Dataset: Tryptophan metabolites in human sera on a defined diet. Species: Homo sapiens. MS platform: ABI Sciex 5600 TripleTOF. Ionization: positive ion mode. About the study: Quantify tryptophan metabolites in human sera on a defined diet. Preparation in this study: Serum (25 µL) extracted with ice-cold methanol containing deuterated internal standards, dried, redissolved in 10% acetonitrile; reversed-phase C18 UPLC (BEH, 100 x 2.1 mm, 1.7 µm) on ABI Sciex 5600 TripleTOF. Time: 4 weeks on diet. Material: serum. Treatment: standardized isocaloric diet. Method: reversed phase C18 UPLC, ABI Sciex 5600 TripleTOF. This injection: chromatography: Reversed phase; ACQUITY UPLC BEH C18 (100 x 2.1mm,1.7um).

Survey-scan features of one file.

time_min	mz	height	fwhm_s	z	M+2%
18.25	184.091	9.4e2	53	1	-
18.40	343.324	7.7e3	46	2	-
18.40	270.307	2.1e3	9	1	-
18.48	281.277	9.0e3	11	1	-
18.48	263.264	8.7e3	11	1	-
18.48	245.251	1.9e3	11	1	-
18.59	282.309	1.6e3	12	1	-
18.59	331.299	1.3e3	12	1	-
18.59	366.413	9.9e2	32	1	-
18.75	122.107	6.9e2	74	-	-
19.05	342.317	2.7e3	11	2	-
19.05	369.394	2.2e3	21	1	7
19.05	398.808	1.9e3	9	2	-
19.05	478.386	1.4e3	9	1	-
19.05	184.092	9.6e2	9	1	-
19.05	357.343	9.1e2	9	1	-
19.05	370.300	7.8e2	18	-	-
19.13	60.048	9.6e2	90	-	-
19.74	352.351	1.1e3	11	-	-
19.74	195.932	8.9e2	9	-	-
